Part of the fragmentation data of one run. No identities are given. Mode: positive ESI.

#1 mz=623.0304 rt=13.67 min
269.936,11.89
331.951,26.93
393.971,28.04
413.975,26.66
415.972,14.68
455.988,17.80
475.994,28.46
477.989,49.02
540.007,70.88
558.017,26.59
623.032,100.00

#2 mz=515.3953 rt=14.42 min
112.028,100.00
121.033,20.29
131.001,8.28
149.011,4.78
223.049,32.45
231.142,21.57
313.204,6.66
331.216,8.53
350.256,87.89
350.759,32.96
351.260,8.10
387.240,6.89
515.395,23.83

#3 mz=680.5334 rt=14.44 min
112.028,7.44
115.086,8.56
223.049,2.78
231.143,35.03
350.258,37.84
350.759,14.50
351.260,4.09
351.300,2.58
353.266,100.00
354.269,22.78
369.310,2.32
515.396,27.59
515.897,19.57
516.397,6.52

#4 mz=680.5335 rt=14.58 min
115.086,4.73
231.143,9.00
350.258,46.75
350.760,17.97
351.261,5.10
353.266,100.00
354.269,21.45
359.263,2.44
515.396,24.18
515.899,16.09
516.400,5.50

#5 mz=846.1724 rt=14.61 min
350.258,100.00
350.759,42.80
351.261,9.77
351.762,2.21
352.254,2.32
359.264,3.45
359.766,2.12
515.396,44.95
515.897,27.44
516.399,11.51
516.902,2.74
680.534,2.86

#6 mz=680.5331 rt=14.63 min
115.086,3.06
231.143,10.27
350.258,47.02
350.760,21.00
351.261,4.72
353.266,100.00
354.269,22.58
359.264,2.39
387.243,2.08
515.396,25.46
515.898,16.55
516.399,5.55

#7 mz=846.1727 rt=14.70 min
350.258,100.00
350.759,42.36
351.261,10.52
351.760,2.12
352.255,2.64
359.262,4.57
515.396,49.32
515.897,32.98
516.399,9.95
516.899,2.82
680.532,2.31

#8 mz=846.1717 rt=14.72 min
350.257,100.00
350.760,43.63
351.260,11.90
351.762,3.00
359.264,5.21
515.396,61.04
515.897,30.66
516.399,11.13
516.900,3.60
517.395,2.03
680.534,3.70

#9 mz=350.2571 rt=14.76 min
81.069,13.34
95.086,23.18
109.101,11.78
112.028,12.07
131.001,30.27
149.012,12.35
231.142,13.13
239.237,23.23
295.195,18.15
313.203,16.38
313.273,27.76
331.215,17.08
335.292,20.57
350.258,100.00

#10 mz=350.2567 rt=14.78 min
81.069,15.27
83.086,10.86
95.086,21.50
109.100,11.83
112.028,17.54
131.001,30.59
223.050,12.50
239.238,20.39
295.195,15.75
313.272,22.44
331.216,18.47
335.292,26.17
350.258,100.00

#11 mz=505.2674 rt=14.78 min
123.116,8.76
124.111,18.81
136.052,100.00
137.055,5.62
138.049,12.66
342.269,4.42
505.267,32.81

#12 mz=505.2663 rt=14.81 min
81.070,3.23
123.116,5.61
124.112,23.12
136.052,100.00
137.055,5.73
138.050,15.39
162.068,3.00
505.266,36.38

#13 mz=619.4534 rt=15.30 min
117.090,100.00
175.133,67.29
204.153,17.11
233.176,42.94
540.003,20.83

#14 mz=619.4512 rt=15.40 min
117.091,100.00
118.094,11.27
146.112,9.53
175.132,81.40
204.154,21.89
233.175,45.09
291.216,15.00
540.005,12.66

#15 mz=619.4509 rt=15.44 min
99.080,9.55
108.086,15.73
115.076,18.48
117.091,100.00
175.133,63.43
204.153,26.03
233.174,40.84
291.215,10.72
540.005,19.62

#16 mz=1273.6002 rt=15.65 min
581.242,14.20
582.246,3.97
637.305,100.00
638.308,33.91
639.312,6.85
1273.602,42.94

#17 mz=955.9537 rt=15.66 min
525.181,2.64
581.242,30.81
582.246,8.51
637.305,100.00
638.308,35.25
639.312,7.28

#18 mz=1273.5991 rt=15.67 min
581.243,14.55
582.246,3.89
637.306,100.00
638.309,33.13
639.312,6.54
1273.602,35.30

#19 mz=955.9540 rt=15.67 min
525.180,2.40
581.243,30.69
582.247,10.00
583.249,2.07
637.306,100.00
638.309,35.96
639.313,7.56

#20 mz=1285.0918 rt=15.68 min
581.244,10.80
637.306,100.00
638.309,40.31
639.313,6.43
654.333,4.38
659.287,47.73
660.290,16.11
966.446,7.78
966.946,9.44
967.447,5.28
1273.601,46.26
1274.606,32.35
1275.610,13.85
1285.091,24.01

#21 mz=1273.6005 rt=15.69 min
581.243,15.76
582.246,4.47
637.306,100.00
638.309,36.45
639.312,7.23
1273.602,29.96

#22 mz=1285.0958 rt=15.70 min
581.242,8.95
637.305,100.00
638.309,34.50
639.314,7.37
654.330,3.27
659.288,45.95
660.291,15.23
966.444,9.74
966.951,8.81
967.451,4.25
1273.601,42.19
1274.607,29.44
1275.611,12.27
1285.092,25.24

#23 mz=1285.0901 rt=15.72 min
581.245,9.23
637.305,100.00
638.309,35.79
639.312,7.11
654.330,4.22
659.288,50.20
660.291,16.61
966.445,6.41
966.948,9.16
967.444,4.95
1273.601,36.13
1274.604,29.47
1275.608,11.85
1285.093,28.25

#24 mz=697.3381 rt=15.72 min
147.116,11.12
337.024,22.11
393.086,30.13
394.090,5.32
525.182,23.01
526.185,5.83
581.243,43.43
582.247,13.81
637.304,100.00
638.308,38.82
639.311,7.44
659.286,10.07

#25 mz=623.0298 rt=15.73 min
125.991,15.18
331.954,27.47
351.961,15.77
393.972,43.90
413.978,27.95
415.972,20.32
433.155,22.37
455.988,23.54
475.993,34.74
477.989,38.55
540.006,76.96
558.016,31.19
621.311,63.80
623.032,100.00

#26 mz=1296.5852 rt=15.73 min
637.306,13.23
638.307,6.19
659.287,100.00
660.290,34.57
661.294,7.39
975.458,5.09
977.436,19.04
977.938,19.27
978.438,12.65
1293.088,6.98
1293.596,8.12
1294.103,8.34
1294.604,5.08
1296.589,37.84

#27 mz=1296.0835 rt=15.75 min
637.306,16.58
638.310,6.44
659.287,100.00
660.290,36.25
661.293,6.41
974.952,5.26
975.457,6.52
977.434,19.36
977.937,19.32
978.438,11.07
1293.085,8.64
1293.598,13.31
1294.102,9.53
1296.086,35.03

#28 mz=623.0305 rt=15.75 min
289.942,17.37
331.953,22.14
351.960,17.88
393.971,41.82
413.977,17.71
415.973,20.72
433.153,12.99
455.987,25.94
475.993,31.72
477.990,43.36
540.004,74.46
558.016,28.96
621.310,49.79
623.031,100.00

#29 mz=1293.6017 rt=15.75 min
637.304,34.23
638.309,13.61
654.331,4.64
659.286,100.00
660.290,26.88
661.292,4.03
974.956,10.07
975.456,8.30
975.961,6.02
977.433,21.33
977.936,21.95
978.436,12.49
1291.630,3.58
1293.599,19.82

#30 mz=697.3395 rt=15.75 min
147.117,8.47
239.047,7.62
337.022,23.25
393.087,34.59
394.088,4.75
525.180,26.86
526.183,6.75
581.243,50.29
582.247,18.43
637.304,100.00
638.307,37.82
639.312,6.41
659.286,37.87
660.289,15.86

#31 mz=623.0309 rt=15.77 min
269.937,12.62
289.944,16.36
331.954,26.01
351.960,19.35
393.971,38.64
413.977,25.17
415.972,19.01
455.986,24.28
475.992,29.90
477.989,36.38
540.007,80.16
558.017,24.46
621.310,34.69
623.031,100.00

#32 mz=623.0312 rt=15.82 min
115.087,12.29
269.936,13.07
289.943,17.79
331.953,26.40
351.958,20.10
393.971,40.78
413.977,27.04
415.972,22.90
455.988,31.48
475.993,31.35
477.989,46.32
540.006,81.09
558.017,28.24
623.031,100.00

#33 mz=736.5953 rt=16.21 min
245.159,2.08
378.289,22.84
378.791,10.69
379.293,2.44
381.297,100.00
382.301,20.52
557.444,15.21
557.944,8.75
558.446,3.62

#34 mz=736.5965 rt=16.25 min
245.158,2.90
378.290,20.47
378.791,8.80
379.293,2.62
381.297,100.00
382.301,20.28
557.443,14.34
557.944,9.81
558.446,4.25

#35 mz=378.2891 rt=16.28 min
85.101,9.54
95.086,11.79
112.027,12.26
131.001,28.71
149.011,17.20
267.267,36.55
323.225,10.27
341.236,19.48
341.304,34.62
342.309,15.21
359.249,15.44
359.315,16.32
378.288,100.00

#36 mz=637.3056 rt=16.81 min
83.050,4.21
147.117,17.69
260.992,9.77
307.111,4.45
337.024,29.66
393.086,35.25
394.091,5.69
637.304,100.00

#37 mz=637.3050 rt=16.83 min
83.049,7.21
147.117,27.95
148.121,5.07
163.017,3.54
189.163,3.64
260.992,12.89
337.024,44.51
393.086,53.37
394.089,8.03
449.149,4.79
637.303,100.00

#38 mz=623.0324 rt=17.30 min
269.940,15.40
289.943,13.42
331.955,28.74
351.959,26.11
393.970,45.10
413.976,25.88
415.972,18.88
455.986,25.20
475.993,29.90
477.991,37.92
540.006,79.90
541.007,13.81
558.017,36.31
623.031,100.00

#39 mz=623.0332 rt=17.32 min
125.992,16.21
289.944,13.58
331.952,21.37
351.961,17.16
393.973,35.44
415.973,17.15
455.988,29.08
475.992,28.75
477.989,33.62
540.005,71.81
558.016,21.77
623.031,100.00

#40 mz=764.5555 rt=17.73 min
99.080,5.24
108.086,7.54
115.076,5.76
117.091,51.61
157.123,6.80
175.132,26.05
233.174,21.33
262.194,8.22
291.216,9.15
393.297,100.00
394.301,24.95
591.533,10.21

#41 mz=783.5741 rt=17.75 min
117.091,2.00
301.142,5.93
393.297,100.00
394.301,24.35
395.305,2.29
413.266,49.41
414.270,11.03

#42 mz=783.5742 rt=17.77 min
86.060,3.54
117.091,3.03
301.142,4.88
393.298,100.00
394.301,23.61
413.267,57.28
414.269,12.41

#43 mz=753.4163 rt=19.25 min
81.070,6.48
83.086,7.88
86.060,16.58
95.085,7.93
97.100,9.35
109.100,5.52
119.085,15.76
195.002,6.31
603.532,11.08
751.556,10.46
753.418,100.00

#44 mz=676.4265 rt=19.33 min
115.075,6.82
117.091,9.12
173.117,5.08
175.133,7.91
676.426,100.00

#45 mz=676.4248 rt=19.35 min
99.080,6.02
115.075,9.54
117.091,18.52
173.117,7.12
175.132,15.24
233.174,7.12
676.425,100.00

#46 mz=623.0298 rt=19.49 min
289.941,15.91
331.953,23.96
351.962,13.86
393.969,39.91
413.976,22.41
415.970,13.60
455.987,22.33
475.992,31.30
477.988,43.04
540.006,68.35
558.017,22.12
623.031,100.00

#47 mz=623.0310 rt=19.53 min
269.937,14.42
289.944,14.87
290.927,14.20
331.953,22.54
351.962,18.96
393.971,42.85
413.976,25.00
415.973,17.47
455.988,29.49
475.995,26.51
477.990,36.22
540.006,73.11
558.016,25.52
623.032,100.00

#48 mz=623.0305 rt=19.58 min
125.991,18.90
269.936,19.47
289.944,26.35
331.954,35.76
351.961,22.66
393.971,61.69
413.978,30.47
415.971,28.36
455.988,33.87
475.994,43.12
477.990,57.84
540.007,95.85
558.018,33.56
623.031,100.00

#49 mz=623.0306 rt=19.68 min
125.990,21.01
289.943,16.41
291.939,15.37
331.953,35.10
351.960,20.83
393.970,42.02
413.976,27.46
415.974,16.84
455.988,31.19
475.993,30.79
477.991,43.61
540.006,82.94
558.018,27.78
623.033,100.00

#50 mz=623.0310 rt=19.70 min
269.939,13.23
289.941,14.56
329.957,11.31
331.954,27.56
351.960,20.27
393.970,36.45
413.977,19.62
415.973,17.56
455.989,30.00
475.995,27.46
477.989,30.88
540.007,73.92
558.018,22.35
623.031,100.00

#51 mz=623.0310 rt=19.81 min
125.991,16.49
269.935,14.63
289.943,29.08
331.953,35.36
351.961,19.44
393.971,58.76
413.976,29.98
415.973,25.80
455.989,29.00
475.995,36.14
477.990,54.56
540.007,90.08
558.018,31.72
623.032,100.00

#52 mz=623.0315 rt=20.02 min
125.991,14.87
287.947,12.99
289.942,18.00
331.953,23.35
351.961,18.91
393.971,43.31
413.977,27.20
415.971,24.61
455.985,26.79
475.994,29.92
477.991,35.18
540.007,70.93
558.018,25.76
623.031,100.00

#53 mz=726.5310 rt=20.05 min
91.054,3.73
95.086,3.20
111.044,5.34
117.091,4.93
119.085,100.00
120.089,10.57
129.055,5.95
135.081,4.56
681.474,9.64
682.475,3.92
726.529,28.44

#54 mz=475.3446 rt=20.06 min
136.954,10.98
150.969,25.10
152.948,13.11
166.965,17.33
193.017,100.00
194.017,19.48
209.012,28.00
211.027,22.34
227.021,20.07
249.079,28.83
265.074,16.02
267.089,26.71
283.084,26.61
475.344,98.24

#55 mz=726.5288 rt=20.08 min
91.054,3.20
111.044,3.86
117.090,5.29
119.085,100.00
120.088,8.61
129.053,4.92
135.080,5.23
681.470,8.85
726.528,26.00

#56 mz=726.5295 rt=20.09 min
95.084,5.02
111.044,4.79
117.092,4.53
119.085,100.00
120.089,7.47
129.055,6.59
135.080,4.46
681.472,7.94
726.527,25.88

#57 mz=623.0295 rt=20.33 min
125.991,16.87
287.948,13.40
289.943,14.08
331.953,21.05
351.961,19.45
393.971,38.78
413.977,24.93
415.974,21.76
455.988,29.35
475.993,31.41
477.989,40.41
540.006,75.65
558.017,30.24
623.032,100.00

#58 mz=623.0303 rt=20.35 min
269.938,13.59
289.942,13.21
331.956,19.10
351.961,19.83
393.969,36.27
413.976,25.06
415.973,23.55
455.988,23.75
475.995,23.76
477.991,43.37
540.005,75.33
541.010,14.30
558.016,27.98
623.032,100.00

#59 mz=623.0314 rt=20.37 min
125.991,9.95
289.943,11.76
291.939,9.43
331.954,17.37
351.960,17.17
393.971,33.44
413.977,23.15
415.971,15.04
455.990,20.69
475.995,30.09
477.989,32.80
540.005,65.90
558.016,17.69
623.033,100.00

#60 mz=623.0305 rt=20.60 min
125.991,13.03
289.944,17.36
331.953,27.79
351.960,15.12
393.971,40.96
413.974,20.95
415.973,19.52
455.989,26.92
457.984,11.56
475.995,25.02
477.990,40.93
540.006,74.40
558.016,24.12
623.032,100.00

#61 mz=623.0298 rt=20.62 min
125.991,12.44
269.936,13.00
289.942,15.44
331.955,27.85
351.958,12.68
393.970,43.27
413.977,19.23
415.974,17.59
455.988,31.09
475.994,32.87
477.988,37.01
540.006,76.76
558.014,19.53
623.031,100.00

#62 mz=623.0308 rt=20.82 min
125.991,12.92
269.938,19.39
289.942,23.17
331.953,44.55
351.959,20.99
393.971,45.57
413.976,29.71
415.971,25.47
455.987,31.90
475.994,33.75
477.991,45.87
540.006,83.52
558.016,26.09
623.032,100.00

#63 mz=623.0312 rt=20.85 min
269.939,13.63
289.942,17.14
331.953,31.98
351.960,20.12
353.957,14.56
393.969,55.12
413.976,30.91
415.973,23.68
455.988,36.48
475.994,35.52
477.991,42.04
540.006,87.71
558.017,30.16
623.030,100.00

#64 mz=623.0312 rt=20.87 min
269.937,16.88
289.942,17.36
290.929,16.77
331.954,32.13
351.960,28.43
393.973,54.01
413.977,36.75
415.971,26.80
455.987,27.84
475.994,38.52
477.987,52.13
540.006,90.72
558.016,31.08
623.032,100.00

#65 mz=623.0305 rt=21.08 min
125.991,20.60
289.944,19.21
331.956,45.66
351.960,29.74
353.955,13.93
393.971,51.43
413.977,38.61
415.974,29.97
455.989,34.80
475.993,42.54
477.990,54.21
540.006,88.12
558.018,36.85
623.031,100.00

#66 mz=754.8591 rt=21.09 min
86.060,5.44
99.080,5.06
115.075,8.18
117.091,15.84
173.116,7.91
175.132,8.22
195.002,100.00
233.174,7.03
563.501,27.47
564.506,11.22

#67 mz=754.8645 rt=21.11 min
86.060,5.37
115.075,9.05
117.091,21.70
173.117,9.99
175.133,8.62
195.003,100.00
233.175,6.70
563.504,27.54
564.505,12.62

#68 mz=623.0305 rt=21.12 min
269.936,13.95
289.943,15.94
290.926,16.81
331.952,32.46
351.961,19.89
393.971,39.71
413.977,27.79
415.976,23.18
455.988,23.99
475.995,31.47
477.990,44.02
540.006,75.22
558.018,27.91
623.031,100.00

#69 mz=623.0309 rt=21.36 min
269.936,14.66
289.944,18.18
331.953,25.55
351.960,22.43
393.970,42.16
413.977,31.35
415.973,20.43
455.990,27.17
475.993,34.61
477.990,56.27
540.008,72.12
541.006,12.51
558.017,31.18
623.031,100.00

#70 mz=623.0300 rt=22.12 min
269.936,14.33
289.941,18.04
331.954,29.76
351.959,12.99
393.970,35.25
413.977,29.67
415.971,18.96
455.987,26.53
475.992,21.53
477.989,40.80
540.005,79.97
558.017,26.04
623.031,100.00

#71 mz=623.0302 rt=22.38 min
115.086,28.63
331.952,27.42
477.986,38.65
540.006,67.33
558.016,27.54
623.030,100.00

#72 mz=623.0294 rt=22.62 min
115.086,40.57
269.937,10.10
289.943,17.96
331.953,23.92
351.960,17.76
393.970,38.16
413.978,21.62
415.971,20.43
455.988,24.78
475.994,32.87
477.988,36.01
540.007,73.72
558.018,25.71
623.031,100.00

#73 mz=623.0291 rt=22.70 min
115.087,30.52
125.991,12.76
289.942,19.52
331.952,30.66
393.971,31.08
413.977,28.59
415.972,19.67
455.986,21.79
475.992,26.43
477.988,36.51
540.007,75.18
558.015,28.09
623.032,100.00

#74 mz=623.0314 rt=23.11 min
289.941,12.73
331.954,19.78
393.970,36.09
413.977,20.40
415.973,15.39
455.990,21.78
475.993,22.10
477.989,42.50
540.005,65.08
558.016,22.96
623.031,100.00

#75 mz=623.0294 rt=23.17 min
125.991,21.19
269.938,16.21
289.943,16.78
331.954,35.66
351.960,21.43
393.969,64.22
413.978,28.55
415.971,26.88
455.988,25.75
475.994,29.76
477.991,39.57
540.009,85.07
558.016,26.54
623.032,100.00

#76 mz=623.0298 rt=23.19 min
125.991,20.48
269.937,16.03
289.943,26.09
331.954,32.02
351.961,21.22
393.970,54.22
413.978,36.85
415.971,24.37
455.989,37.58
475.994,38.09
477.989,44.77
540.006,90.80
558.015,31.98
623.031,100.00

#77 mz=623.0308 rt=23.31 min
125.991,17.83
289.943,32.59
291.941,15.48
331.953,35.61
351.961,17.30
393.971,50.60
413.976,31.00
415.973,22.38
455.987,31.93
475.994,34.30
477.989,48.92
540.007,76.20
558.017,30.79
623.031,100.00

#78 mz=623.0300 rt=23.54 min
269.936,11.84
289.942,17.86
331.952,26.21
351.961,18.48
393.971,38.96
413.977,21.61
415.972,22.42
455.989,23.09
475.992,24.04
477.990,33.08
540.006,78.49
541.007,10.96
558.016,23.28
623.031,100.00

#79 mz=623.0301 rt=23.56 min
125.991,18.35
269.936,16.84
289.942,16.54
331.954,33.58
351.959,15.78
393.969,35.18
413.977,20.10
415.970,21.14
455.987,28.35
475.993,31.64
477.989,37.50
540.006,73.58
558.017,24.56
623.032,100.00

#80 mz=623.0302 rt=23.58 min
289.941,20.12
290.926,16.45
329.957,14.67
331.954,26.72
351.961,16.30
393.970,56.09
413.977,31.56
415.974,19.92
455.988,31.69
475.994,35.33
477.988,47.56
540.005,92.45
558.016,31.11
623.032,100.00

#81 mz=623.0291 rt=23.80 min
269.935,11.37
289.942,19.35
331.954,25.19
351.960,12.61
393.969,29.92
413.978,20.28
415.974,20.52
455.987,22.75
457.981,10.56
475.992,26.34
477.989,36.52
540.005,68.82
558.016,24.73
623.031,100.00

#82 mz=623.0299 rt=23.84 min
125.992,14.05
269.936,16.06
289.942,18.75
331.955,27.42
351.957,15.92
393.970,48.56
413.976,24.04
415.973,23.34
455.986,29.18
475.995,35.76
477.989,37.22
540.005,72.47
558.017,27.50
623.031,100.00

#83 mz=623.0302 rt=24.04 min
125.992,18.44
289.943,25.71
290.928,18.48
331.955,40.28
351.959,18.73
393.973,46.77
413.974,21.44
415.972,28.50
455.988,29.27
475.995,37.34
477.990,46.44
540.007,72.59
558.016,31.01
623.031,100.00

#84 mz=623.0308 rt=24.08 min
125.991,19.17
331.953,23.75
393.971,33.16
413.976,26.10
455.990,23.25
475.993,21.41
477.989,36.05
540.005,63.25
558.018,29.94
623.030,100.00

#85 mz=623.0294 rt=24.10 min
269.936,19.90
331.954,31.77
351.959,18.34
393.970,43.55
413.976,26.08
415.973,26.46
455.988,30.67
475.993,40.08
477.990,38.60
540.006,72.72
558.017,32.99
623.031,100.00

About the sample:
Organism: Burkholderia cenocepacia
Mass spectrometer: impact II
Method: positive mode, impact II
Medium: M9 minimal medium
Extract: ethyl acetate
Strain: J2315
Data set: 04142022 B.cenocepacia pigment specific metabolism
